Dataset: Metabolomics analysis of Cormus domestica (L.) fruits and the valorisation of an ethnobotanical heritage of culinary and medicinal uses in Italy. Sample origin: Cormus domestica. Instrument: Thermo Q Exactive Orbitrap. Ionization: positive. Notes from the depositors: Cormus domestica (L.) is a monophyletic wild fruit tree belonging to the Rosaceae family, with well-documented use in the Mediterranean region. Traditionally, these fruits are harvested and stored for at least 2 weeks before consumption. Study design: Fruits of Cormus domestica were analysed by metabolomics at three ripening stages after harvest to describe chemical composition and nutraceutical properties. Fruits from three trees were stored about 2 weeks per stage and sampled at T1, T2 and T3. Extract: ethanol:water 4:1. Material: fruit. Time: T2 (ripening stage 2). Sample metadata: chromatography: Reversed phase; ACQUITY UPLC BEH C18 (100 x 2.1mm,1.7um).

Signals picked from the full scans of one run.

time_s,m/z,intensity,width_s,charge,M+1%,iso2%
487,183.0804,4.4e7,3,1,14,1
491,116.9858,3.7e7,4,-,-,-
492,318.2790,1.9e7,3,1,22,2
498,320.2946,1.8e7,3,1,23,3
499,116.9858,3.8e7,3,-,-,-
504,249.1824,3.0e7,3,1,15,1
504,227.2004,1.9e7,3,1,14,-
507,116.9858,3.8e7,4,-,-,-
508,320.2947,1.9e7,3,1,23,2
511,116.9858,3.9e7,5,-,-,-
511,437.1931,2.2e7,3,1,26,4
520,239.1617,4.4e7,4,1,12,1
524,214.2528,7.4e7,3,1,15,1
524,116.9858,4.2e7,8,-,-,-
526,437.1936,1.6e8,3,1,26,4
526,149.0960,4.1e7,3,1,11,-
526,453.1670,2.0e7,4,1,26,5
526,851.3971,1.7e7,3,1,57,16
526,474.2847,1.1e7,3,1,29,6
527,415.2117,7.2e7,3,1,27,4
527,432.2382,5.9e7,3,1,26,4
529,200.2372,4.9e7,3,1,13,1
531,230.2477,4.2e8,3,1,15,1
531,459.4880,2.0e7,3,1,30,5
533,116.9858,4.4e7,5,-,-,-
533,320.2946,2.5e7,3,1,22,3
536,116.9858,4.4e7,5,-,-,-
540,437.1934,3.9e7,3,1,25,4
541,164.9843,1.1e7,220,-,-,-
542,116.9858,4.5e7,8,-,-,-
543,91.0540,1.9e7,3,1,8,-
544,304.2996,3.2e9,3,1,22,2
545,91.0542,2.0e7,3,-,-,-
546,511.3391,3.2e7,3,1,33,6
546,489.3570,1.2e7,3,1,31,6
549,116.9857,4.7e7,2,-,-,-
550,235.1691,2.0e7,3,1,16,-
552,511.3391,1.3e7,3,1,33,7
556,345.2035,1.5e7,2,1,20,2
557,511.3393,1.7e7,3,1,34,6
557,116.9858,4.4e7,1,-,-,-
561,116.9858,4.7e7,1,-,-,-
561,365.1358,1.7e7,4,1,21,3
563,289.1773,1.5e7,3,1,16,-
564,249.1848,1.5e7,3,1,17,-
565,242.2841,2.1e7,3,1,18,2
567,301.1410,1.6e8,3,1,17,2
567,279.1592,6.4e7,3,1,17,1
567,149.0232,2.8e7,3,1,9,-
567,291.2294,1.9e7,3,1,18,-
568,316.2845,2.0e7,3,1,19,-
568,228.2684,1.5e7,3,1,15,-
568,345.2034,1.5e7,3,1,21,-
569,258.2791,2.4e8,3,1,17,1
570,289.1538,2.0e7,3,1,14,-
570,267.1718,1.5e7,3,1,13,-
571,301.1409,2.8e8,3,1,17,2
571,316.2845,4.8e7,3,1,19,2
571,579.2924,1.8e7,2,1,31,7
572,279.1591,1.1e8,3,1,16,1
572,149.0232,6.0e7,3,1,8,1
572,205.0857,2.1e7,3,1,13,-
572,163.0388,1.8e7,3,1,9,-
572,181.0493,1.7e7,3,1,9,-
573,273.1823,1.1e7,3,1,17,-
576,383.2038,4.1e7,2,1,21,3
576,332.3310,8.9e8,3,1,24,3
577,116.9858,5.3e7,17,-,-,-
581,116.9858,5.4e7,3,-,-,-
584,116.9858,5.1e7,2,-,-,-
584,318.3003,4.1e7,3,1,19,2
584,340.2820,1.2e7,3,1,18,-
585,295.1881,5.9e7,2,1,17,2
585,326.3781,4.2e7,2,1,22,3
586,273.2059,2.6e7,2,1,16,-
586,116.9858,5.3e7,7,-,-,-
587,317.2085,1.2e7,2,1,20,-
589,309.2036,4.9e7,3,1,17,2
590,226.2164,3.2e7,2,1,15,-
590,248.1984,2.8e7,2,1,15,-
590,284.3312,9.6e7,3,1,20,2
590,493.3285,1.2e7,3,1,33,5
590,295.1879,2.0e7,3,1,16,-
592,317.2087,2.2e7,2,1,19,2
593,425.2146,2.4e8,2,1,22,3
593,827.4395,1.1e7,2,1,41,13
594,403.2328,8.2e7,2,1,22,4
594,356.2794,1.9e7,2,1,22,3
595,361.2351,1.2e8,2,1,22,3
596,405.2612,3.0e8,2,1,24,3
596,400.3056,4.7e7,2,1,24,4
596,383.2790,2.6e7,2,1,23,3
596,449.2874,3.9e8,2,1,26,4
597,444.3319,1.0e8,2,1,25,4
597,488.3580,1.4e8,2,1,29,6
597,427.3051,3.7e7,2,1,25,4
597,493.3136,4.1e8,2,1,29,5
597,532.3842,1.6e8,2,1,32,6
597,471.3313,4.2e7,2,1,28,5
598,537.3400,3.6e8,2,1,32,6
598,576.4104,1.6e8,2,1,34,7
598,515.3575,5.2e7,2,1,33,6
598,581.3662,3.2e8,3,1,34,7
598,620.4365,1.1e8,3,1,34,8
598,559.3836,5.0e7,2,1,34,7
598,329.2084,1.1e7,3,1,22,-
598,625.3922,2.4e8,3,1,36,8
598,603.4097,4.5e7,2,1,34,8
599,669.4181,1.8e8,3,1,37,9
599,664.4625,7.7e7,3,1,36,9
599,647.4358,3.0e7,3,1,36,9
599,691.4622,2.0e7,3,1,44,10
599,713.4443,1.1e8,3,1,42,10
599,757.4703,6.0e7,3,1,43,11
599,801.4964,3.1e7,3,1,44,12
599,735.4884,1.2e7,2,1,40,11
600,708.4887,5.3e7,3,1,41,11
600,412.2429,5.3e7,3,2,43,-
600,434.2559,4.6e7,3,2,46,-
600,390.2297,4.2e7,3,2,42,-
600,752.5149,3.5e7,3,1,40,10
600,409.7651,2.8e7,2,2,45,-
600,796.5410,2.1e7,2,1,42,12
600,368.2166,1.6e7,3,2,41,-
600,845.5223,1.3e7,3,1,53,13
600,387.7520,1.2e7,3,2,48,-
600,456.2689,3.2e7,3,2,51,-
600,431.7782,3.1e7,3,2,52,-
600,453.7913,2.3e7,2,2,51,-
600,475.8044,1.4e7,2,2,45,-
600,478.2821,1.8e7,3,2,48,-
601,116.9858,5.3e7,12,-,-,-
602,495.3441,1.8e7,3,1,33,6
604,116.9857,5.4e7,1,-,-,-
607,495.3442,2.1e7,3,1,34,6
607,333.2762,1.3e7,2,1,22,2
610,495.3443,3.8e7,3,1,34,5
613,228.2321,1.5e8,2,1,15,1
613,250.2141,1.2e8,2,1,15,1
614,495.3442,3.4e7,2,1,31,5
615,300.2298,9.6e7,3,1,19,2
615,278.2479,4.6e7,4,1,19,2
616,116.9858,5.9e7,10,-,-,-
617,477.3337,3.7e7,3,1,31,6
617,388.3935,2.4e7,3,1,28,4
618,429.3183,1.2e7,4,1,25,-
620,276.2297,5.0e8,2,1,17,1
620,254.2477,4.3e8,2,1,17,1
620,338.1999,1.5e7,2,1,17,-
620,529.4700,1.1e7,2,1,38,6
620,130.1589,1.1e7,85,-,-,-
621,104.1069,3.0e7,2,1,5,-
621,520.3394,1.2e7,2,1,30,7
622,242.2477,3.7e7,3,1,17,1
622,264.2298,3.2e7,3,1,15,1
622,333.2397,1.3e7,7,1,21,-
623,116.9858,5.6e7,2,-,-,-
624,116.9858,6.1e7,2,-,-,-
625,297.2399,1.8e7,2,1,17,-
625,335.2554,1.4e7,2,1,20,3
627,242.2476,1.9e7,2,1,15,-
627,264.2296,1.7e7,2,1,17,-
627,90.9765,1.1e7,29,-,-,-
627,116.9858,5.9e7,9,-,-,-
628,337.2346,1.6e7,2,1,22,-
628,302.2453,8.4e8,2,1,19,2
628,280.2634,5.6e8,2,1,19,2
628,263.2368,3.0e7,2,1,19,2
628,325.3210,1.3e7,2,1,22,-
628,559.5194,1.2e7,2,1,39,9
629,364.2156,1.9e7,2,1,20,2
629,311.2554,1.3e7,5,1,17,-
629,130.1589,1.2e7,16,-,-,-
630,399.3077,2.4e7,4,1,23,3
630,355.2816,2.2e7,4,1,22,3
631,443.3339,1.9e7,5,1,25,4
631,487.3600,1.1e7,5,1,29,5
631,104.1069,2.8e7,2,1,6,-
631,496.3393,1.3e7,2,1,27,4
632,290.2454,9.7e7,2,1,18,1
632,268.2635,7.1e7,2,1,18,2
635,278.2453,1.8e7,2,1,16,-
635,256.2633,1.7e7,2,1,16,-
638,90.9765,1.3e7,11,-,-,-
638,439.3566,1.1e7,2,1,29,5
639,278.2454,3.3e8,2,1,17,1
639,256.2634,2.9e8,2,1,17,1
639,533.5012,1.5e7,2,1,37,6
640,116.9858,6.0e7,3,-,-,-
640,101.0960,1.1e7,20,-,-,-
640,335.2553,1.1e7,2,1,20,-
641,90.9765,1.4e7,3,-,-,-
643,366.2312,3.7e7,3,1,21,3
643,327.3365,2.4e7,3,1,20,-
644,304.2608,2.5e9,2,1,19,2
644,282.2790,2.5e9,2,1,19,2
644,563.5506,2.5e8,2,1,41,8
644,585.5324,1.3e8,2,1,39,8
644,372.2481,2.6e7,3,1,22,-
644,265.2523,1.9e7,2,1,20,-
